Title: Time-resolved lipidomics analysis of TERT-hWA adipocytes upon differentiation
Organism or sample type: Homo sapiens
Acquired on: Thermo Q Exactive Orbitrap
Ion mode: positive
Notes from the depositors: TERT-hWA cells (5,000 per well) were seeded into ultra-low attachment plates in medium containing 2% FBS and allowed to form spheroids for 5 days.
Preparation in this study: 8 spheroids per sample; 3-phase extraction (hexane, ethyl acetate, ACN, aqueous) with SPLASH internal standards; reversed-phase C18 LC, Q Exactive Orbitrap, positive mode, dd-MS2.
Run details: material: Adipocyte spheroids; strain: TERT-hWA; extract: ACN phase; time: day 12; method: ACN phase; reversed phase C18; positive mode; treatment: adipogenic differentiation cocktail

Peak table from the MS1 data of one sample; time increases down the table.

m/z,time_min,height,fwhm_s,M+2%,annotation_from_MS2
775.5945,10.51,1.6e7,22,10,
752.6078,10.51,8.6e6,24,-,
843.5825,10.51,3.4e6,19,12,
776.0964,10.51,1.2e6,16,-,
784.5841,10.51,1.1e6,71,-,
774.5879,10.51,9.3e5,22,-,
764.6029,10.51,7.7e5,19,-,
791.5673,10.51,7.6e5,22,14,
911.5699,10.51,5.5e5,22,14,
833.5520,10.51,4.1e5,19,36,
772.5841,10.51,3.0e5,35,-,C43H82NO8P [M+H]+
751.6002,10.51,2.8e5,24,-,
979.5580,10.51,2.5e5,22,-,
810.0883,10.51,2.2e5,13,-,
736.6068,10.51,2.2e5,16,-,
842.5776,10.51,2.1e5,19,-,
753.6706,10.56,5.2e5,27,-,
742.5752,10.56,4.1e5,41,-,
746.5699,10.60,8.8e5,30,14,C41H80NO8P [M+H]+
834.2211,10.60,2.8e5,14,73,
720.5541,10.60,2.1e5,41,-,
768.5496,10.60,1.9e5,22,-,
711.5668,10.65,1.8e6,16,10,
716.5590,10.65,1.3e6,30,-,C40H78NO7P [M+H]+
700.5279,10.69,2.2e6,16,13,C39H75NO7P+
587.4645,10.69,4.3e5,8,-,
722.5099,10.69,3.2e5,14,-,C39H74NNaO7P+
582.5094,10.69,2.4e5,11,-,
774.2538,10.69,2.1e5,11,-,
724.5281,10.74,1.5e6,14,11,C41H75NO7P+
790.5591,10.74,3.7e5,19,-,
674.5123,10.79,5.8e6,14,9,
744.5906,10.79,4.5e5,35,-,
718.4757,10.79,3.5e5,14,-,
746.5103,10.79,1.9e5,16,-,
708.5116,10.83,3.3e7,14,12,
663.4542,10.83,3.3e7,14,11,Tris(2;4-di-tert-butylphenyl)phosphate; C42H63O4P [M+H]+
680.4805,10.83,3.1e7,14,12,
685.4355,10.83,1.5e7,14,11,
764.5736,10.83,6.4e6,14,15,
701.4098,10.83,3.3e6,16,15,
750.5603,10.83,2.5e6,14,14,
736.5430,10.83,1.8e6,16,13,
694.4959,10.83,1.4e6,14,64,
723.5091,10.83,1.2e6,14,-,
726.4624,10.83,1.1e6,14,-,
778.5896,10.83,4.3e5,11,-,
722.5274,10.83,4.2e5,14,-,
784.5292,10.83,2.7e5,14,-,
796.5640,10.83,2.3e5,14,-,
792.6045,10.83,2.2e5,14,47,
1075.7130,10.88,2.4e5,16,-,
721.5074,10.88,1.9e5,14,-,
610.1847,10.92,1.1e7,14,39,
810.6013,10.92,4.5e5,59,-,C46H84NO8P [M+H]+
718.5748,10.97,1.1e6,32,11,PC O-32:1; C40H80NO7P [M+H]+
768.5535,11.01,3.4e5,16,-,
742.5392,11.10,2.3e5,16,-,C41H77NO8P+
1072.3089,11.15,2.0e5,11,93,
786.6011,11.24,5.6e6,29,13,C44H85NO8P+
808.5833,11.24,4.5e5,32,-,
731.4686,11.24,3.2e5,13,-,
550.2184,11.24,2.1e5,13,-,
537.3956,11.28,3.5e5,16,-,
532.4404,11.28,2.1e5,13,-,
744.5553,11.33,8.3e5,19,-,
760.5861,11.37,2.8e7,27,12,PC 34:1; C42H82NO8P [M+H]+
782.5676,11.37,2.6e6,27,-,C42H82NNaO8P+
850.5551,11.37,5.5e5,24,13,
718.5398,11.46,3.8e6,16,11,
740.5219,11.46,6.2e5,19,-,
762.5026,11.46,2.7e5,19,-,
836.6167,11.46,2.0e5,27,-,
734.5706,11.50,2.9e6,29,11,
768.5547,11.50,1.2e6,13,12,
756.5529,11.50,2.9e5,27,-,
731.6076,11.50,2.4e5,27,-,SM 36:1;O2; C41H83N2O6P [M+H]+
688.5280,11.50,2.0e5,19,-,
752.5608,11.68,2.7e5,19,-,
908.2398,11.73,1.9e5,16,71,
726.5447,11.82,3.3e5,19,-,
537.5364,11.90,1.3e7,16,7,
559.5182,11.90,6.9e6,19,6,
582.5942,11.90,5.1e6,19,8,
638.6569,11.90,7.4e5,19,10,
575.4922,11.90,5.7e5,19,-,
624.6413,11.90,2.8e5,13,-,
568.5788,11.90,1.9e5,16,-,
610.6256,11.90,1.9e5,16,-,
684.2041,12.04,1.6e7,16,50,
728.5600,12.04,5.6e5,19,-,C41H79NO7P+
812.6166,12.08,1.9e5,83,-,
774.6015,12.17,1.8e5,38,-,
702.5444,12.22,2.0e6,19,10,C39H76NO7P [M+H]+
744.5913,12.22,5.6e5,40,-,
752.5601,12.22,3.7e5,16,-,C43H79NO7P+
589.4815,12.22,3.7e5,13,-,
724.5267,12.22,3.7e5,19,-,
744.1714,12.35,4.1e5,16,53,
624.2374,12.58,3.9e6,13,39,
746.6067,12.58,4.0e5,46,11,
814.6333,12.67,1.8e5,49,26,
811.6699,12.85,2.8e5,46,18,SM 42:3;O2; C47H91N2O6P [M+H]+
746.5703,12.89,3.5e5,19,-,
788.6174,13.03,1.4e6,38,13,C44H86NO8P [M+H]+
548.5047,13.12,1.5e7,16,8,
569.4339,13.12,5.9e6,19,9,
576.5357,13.12,4.8e6,16,9,
553.4599,13.12,2.0e6,19,8,
475.4154,13.12,4.5e5,16,-,
531.4781,13.12,2.6e5,16,-,
562.5205,13.16,2.6e5,16,-,
758.2225,13.25,8.7e6,13,59,
565.5677,13.52,6.1e6,19,8,C36H73N2O2+
587.5494,13.52,3.6e6,19,8,
610.6255,13.52,2.0e6,19,9,
666.6881,13.52,3.7e5,19,-,
603.5233,13.52,3.1e5,19,-,
643.5281,13.52,2.5e5,16,-,
638.5728,13.52,2.1e5,16,-,
617.5126,13.61,2.1e5,16,-,
818.1898,13.61,2.0e5,19,73,
730.5752,13.65,2.9e5,21,-,
698.2561,13.83,7.3e6,16,50,
726.2873,13.83,1.9e5,16,53,
813.6857,14.18,9.6e5,51,15,SM 42:2;O2; C47H93N2O6P [M+H]+
654.5680,14.18,1.8e5,16,-,
832.2417,14.41,2.8e6,16,66,
647.4597,14.45,4.0e6,16,11,
429.2409,14.50,6.3e5,950,-,
787.6700,14.81,2.2e5,48,-,
772.2749,14.99,3.0e6,13,56,
593.5990,15.08,1.2e6,19,10,
615.5808,15.08,7.0e5,22,8,
638.6569,15.08,3.2e5,27,-,
906.2605,15.39,1.2e6,16,76,
846.2939,16.01,5.3e5,16,60,
815.7013,16.23,3.2e5,56,16,SM 42:1;O2; C47H95N2O6P [M+H]+
980.2796,16.28,1.3e6,13,80,
430.2443,16.54,1.9e5,961,-,
1055.2997,17.16,1.5e6,13,60,
1054.2989,17.16,1.4e6,13,-,
1129.3187,17.92,1.9e6,13,65,
1128.3181,17.92,1.6e6,13,-,
770.8520,18.85,2.1e5,844,-,
351.0997,19.42,2.8e5,912,-,
825.6955,19.56,2.0e5,19,-,
820.7398,19.56,1.8e5,19,-,
705.5837,19.65,1.8e5,21,-,
692.8358,19.82,2.6e5,907,-,
556.8609,19.91,4.3e5,920,-,
566.8896,19.95,6.4e5,942,-,
634.8771,19.95,4.4e5,899,-,
624.8483,19.95,3.5e5,910,-,
430.9145,20.00,1.5e6,958,-,
702.8645,20.40,3.1e5,875,-,
760.8232,20.40,2.1e5,896,-,
900.8034,20.57,2.0e5,16,-,
905.7576,20.57,1.9e5,19,-,
848.7706,20.62,2.0e5,29,-,
853.7266,20.62,1.9e5,32,-,
879.7423,20.75,2.9e5,19,-,
874.7869,20.75,2.6e5,19,-,
498.9021,21.06,9.4e5,950,-,
902.8183,21.50,2.7e5,21,22,TG 54:3; C57H104O6 [M+NH4]+
907.7738,21.50,2.4e5,24,-,
876.8026,21.68,2.9e5,19,-,TG 52:2; C55H102O6 [M+NH4]+
881.7579,21.68,2.5e5,21,-,
317.1153,21.99,2.1e5,912,-,
490.8701,24.42,2.0e5,931,-,
424.3639,26.80,3.6e5,1264,-,
614.4847,26.93,2.2e5,1162,-,
548.5046,27.02,3.6e6,473,-,C35H66NO3+
392.2881,27.02,2.4e6,786,-,
764.5750,27.20,1.9e5,568,-,
267.1723,27.42,3.9e5,1146,-,
378.2491,27.46,3.7e5,706,-,
328.0817,27.46,2.8e5,674,-,
289.2740,27.46,2.6e5,780,-,
393.2897,27.46,2.5e5,227,-,
391.2847,27.50,8.9e6,786,-,
399.2297,27.50,3.1e5,831,-,
267.1958,27.50,3.1e5,977,-,
304.2486,27.55,7.7e5,624,-,
283.2635,27.55,4.6e5,1393,-,C18H35O2+
271.1461,27.55,4.3e5,685,-,
328.0118,27.55,3.0e5,717,-,
331.2028,27.55,2.6e5,587,-,
369.1254,27.59,7.2e5,778,-,C21H22O4P+
277.1286,27.59,5.5e5,930,-,C12H21O7+
262.9129,27.59,2.0e5,367,-,
308.2799,27.64,3.7e5,1304,-,
297.2425,27.64,3.3e5,1015,-,
269.2479,27.64,1.9e5,791,-,
251.1857,27.68,6.9e5,1205,-,C12H27O5+
419.3161,27.68,5.7e5,698,-,C26H43O4+
354.2855,27.68,4.8e5,892,-,
294.1551,27.72,2.1e5,908,-,
313.1437,27.77,3.2e6,919,-,C19H20O4 [M+H]+
286.9585,27.81,1.5e6,473,-,
